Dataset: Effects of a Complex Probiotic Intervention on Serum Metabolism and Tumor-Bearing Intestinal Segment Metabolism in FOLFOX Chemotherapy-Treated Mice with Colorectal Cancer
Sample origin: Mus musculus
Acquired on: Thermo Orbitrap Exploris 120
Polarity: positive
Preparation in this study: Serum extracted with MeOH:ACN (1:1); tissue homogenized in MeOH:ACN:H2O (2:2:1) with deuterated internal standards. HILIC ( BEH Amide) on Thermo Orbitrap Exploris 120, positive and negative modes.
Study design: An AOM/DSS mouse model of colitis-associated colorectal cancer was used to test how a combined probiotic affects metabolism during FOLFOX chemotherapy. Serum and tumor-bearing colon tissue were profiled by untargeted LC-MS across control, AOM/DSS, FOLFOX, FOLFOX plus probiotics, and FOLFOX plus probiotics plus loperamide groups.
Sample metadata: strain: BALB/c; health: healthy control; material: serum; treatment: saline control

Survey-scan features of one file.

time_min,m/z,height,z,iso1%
3.75,383.069,2.9e5,-,-
3.75,225.100,2.8e5,-,-
3.75,134.300,2.3e5,-,-
3.75,678.234,1.9e5,-,-
3.75,130.045,1.9e5,-,-
3.75,198.974,1.7e5,-,-
3.75,482.405,1.7e5,-,-
3.75,611.184,1.5e5,-,-
3.75,540.445,1.3e5,-,-
3.75,172.096,1.2e5,-,-
3.76,361.087,2.2e6,-,-
3.76,530.186,1.7e6,-,-
3.76,622.172,1.6e6,1,22
3.76,404.130,1.6e6,1,14
3.76,384.065,1.5e6,-,-
3.76,521.142,1.3e6,1,15
3.76,539.155,1.2e6,-,-
3.76,386.120,1.2e6,1,12
3.76,420.100,4.7e5,-,-
3.76,426.112,4.5e5,-,-
3.76,344.073,4.3e5,-,-
3.76,360.124,3.6e5,-,-
3.76,403.134,3.4e5,-,-
3.76,385.124,3.0e5,-,-
3.76,691.230,2.8e5,-,-
3.76,368.109,2.2e5,-,-
3.76,638.147,1.9e5,-,-
3.76,614.484,1.4e5,-,-
3.76,570.458,1.0e5,-,-
3.78,432.222,1.4e6,1,17
3.78,189.123,1.3e6,-,-
3.78,266.076,1.2e6,-,-
3.78,473.142,1.0e6,-,-
3.78,491.153,7.7e5,-,-
3.78,434.127,4.6e5,-,-
3.78,440.061,3.1e5,-,-
3.78,244.095,2.5e5,-,-
3.78,407.117,2.4e5,-,-
3.78,414.186,2.1e5,-,-
3.78,227.080,1.8e5,-,-
3.78,98.975,9.2e4,-,-
3.79,400.195,8.3e5,-,-
3.79,191.040,7.0e5,-,-
3.79,188.992,5.9e5,-,-
3.79,282.050,5.0e5,-,-
3.79,416.117,4.8e5,-,-
3.79,266.038,3.2e5,-,-
3.79,286.151,2.1e5,-,-
3.79,184.980,2.0e5,-,-
3.79,402.098,1.3e5,-,-
3.80,106.050,9.0e5,-,-
3.80,302.160,4.9e5,-,-
3.80,175.108,3.5e5,-,-
3.80,70.065,3.1e5,-,-
3.80,152.032,2.0e5,-,-
3.80,423.161,1.8e5,-,-
3.80,126.103,1.6e5,-,-
3.80,445.143,1.2e5,-,-
3.80,188.035,1.1e5,-,-
3.80,188.103,8.5e4,-,-
3.80,160.097,8.2e4,-,-
3.80,165.066,6.6e4,-,-
3.81,248.113,2.3e6,-,-
3.81,169.058,1.7e6,1,6
3.81,216.063,1.2e6,-,-
3.81,133.061,9.4e5,-,-
3.81,112.087,5.5e5,-,-
3.81,238.045,4.0e5,-,-
3.81,477.170,3.4e5,-,-
3.81,260.027,3.3e5,-,-
3.81,176.092,3.0e5,-,-
3.81,430.162,2.4e5,-,-
3.81,172.083,2.3e5,-,-
3.81,87.055,2.2e5,-,-
3.81,151.048,1.8e5,-,-
3.81,455.188,1.7e5,-,-
3.81,198.053,1.6e5,-,-
3.81,177.025,1.5e5,-,-
3.81,147.083,1.4e5,-,-
3.81,149.080,1.2e5,-,-
3.81,276.195,1.2e5,-,-
3.81,203.150,1.2e5,-,-
3.81,81.045,1.0e5,-,-
3.81,109.076,1.0e5,-,-
3.81,211.144,9.0e4,-,-
3.81,159.087,8.4e4,-,-
3.81,198.112,8.2e4,-,-
3.81,92.037,7.6e4,-,-
3.81,247.141,7.0e4,-,-
3.82,359.125,4.5e5,-,-
3.82,225.207,4.2e5,-,-
3.82,332.171,2.7e5,-,-
3.82,459.287,1.4e5,2,44
3.82,147.070,1.3e5,-,-
3.82,215.139,1.2e5,-,-
3.82,255.098,8.3e4,-,-
3.82,85.132,7.3e4,-,-
3.82,219.134,6.6e4,-,-
3.84,70.065,3.8e5,-,-
3.84,113.071,3.4e5,-,-
3.84,114.055,3.0e5,-,-
3.84,388.118,1.4e5,-,-
3.84,177.100,1.3e5,-,-
3.84,141.077,1.2e5,-,-
3.84,173.103,1.2e5,-,-
3.84,98.071,1.2e5,-,-
3.84,181.058,1.1e5,-,-
3.84,199.082,1.0e5,-,-
3.84,158.092,9.8e4,-,-
3.84,417.144,9.0e4,-,-
3.84,365.105,7.4e4,-,-
3.84,395.162,7.2e4,-,-
3.85,220.067,7.3e5,1,7
3.85,288.144,3.6e5,-,-
3.85,113.082,2.5e5,-,-
3.85,373.180,1.4e5,-,-
3.85,236.041,1.2e5,-,-
3.85,288.228,7.7e4,-,-
3.86,176.111,8.6e4,-,-
3.86,173.071,7.6e4,-,-
3.86,141.066,6.3e4,-,-
3.88,214.059,2.9e6,1,6
3.88,102.055,6.4e5,-,-
3.88,383.204,5.7e5,1,17
3.88,136.064,5.3e5,-,-
3.88,185.032,4.5e5,-,-
3.88,89.055,2.7e5,-,-
3.88,229.129,2.5e5,-,-
3.88,133.097,2.5e5,-,-
3.88,115.087,2.3e5,-,-
3.88,192.024,2.3e5,-,-
3.88,107.065,1.8e5,-,-
3.88,155.042,1.7e5,-,-
3.88,198.038,1.7e5,-,-
3.88,375.098,1.7e5,1,22
3.88,220.020,1.2e5,-,-
3.88,389.102,1.2e5,-,-
3.88,139.062,1.0e5,-,-
3.88,153.071,9.4e4,-,-
3.88,96.056,9.3e4,-,-
3.88,360.075,8.7e4,-,-
3.88,176.093,8.3e4,-,-
3.88,85.076,7.6e4,-,-
3.88,383.041,7.5e4,-,-
3.88,382.057,6.7e4,-,-
3.89,276.144,2.2e6,-,-
3.89,203.139,1.5e6,1,9
3.89,175.071,1.4e6,-,-
3.89,357.213,3.3e5,-,-
3.89,309.129,3.2e5,1,17
3.89,225.121,3.0e5,-,-
3.89,418.193,2.9e5,-,-
3.89,288.167,1.9e5,-,-
3.89,288.087,1.2e5,-,-
3.89,331.111,1.2e5,-,-
3.89,176.116,9.8e4,-,-
3.89,446.136,8.9e4,-,-
3.89,241.095,8.3e4,-,-
3.89,138.974,7.9e4,-,-
3.90,134.081,1.2e5,-,-
3.92,218.125,1.5e5,-,-
3.93,156.102,1.0e6,-,-
3.94,256.094,1.0e6,1,11
3.94,278.076,6.1e5,-,-
3.94,294.050,2.2e5,-,-
3.94,266.160,1.5e5,-,-
3.94,296.086,8.4e4,-,-
3.94,241.155,7.1e4,-,-
3.94,265.116,7.0e4,-,-
3.95,184.073,1.0e6,-,-
3.95,260.172,1.2e5,-,-
3.97,219.098,6.1e5,1,10
3.97,306.155,5.6e5,-,-
3.98,162.076,4.4e5,-,-
3.98,91.050,1.2e5,-,-
3.98,107.967,9.3e4,-,-
4.00,157.083,2.7e5,-,-
4.00,205.118,9.2e4,-,-
4.01,261.145,2.5e6,-,-
4.01,213.123,5.3e5,1,12
4.01,245.113,2.7e5,-,-
4.01,308.091,2.3e5,-,-
4.01,263.112,1.1e5,-,-
4.01,121.069,1.1e5,-,-
4.01,197.140,1.0e5,-,-
4.01,429.210,8.2e4,-,-
4.02,286.140,3.4e5,-,-
4.02,314.124,1.9e5,-,-
4.04,246.145,7.4e5,-,-
4.04,207.098,2.4e5,-,-
4.04,137.107,1.1e5,-,-
4.04,301.141,1.1e5,-,-
4.04,246.156,1.0e5,-,-
4.07,227.114,7.3e5,1,9
4.07,249.096,1.3e5,-,-
4.07,144.928,1.0e5,-,-
4.07,245.125,1.0e5,-,-
4.07,210.087,8.2e4,-,-
4.08,156.077,2.4e6,1,5
4.08,229.118,2.2e6,1,12
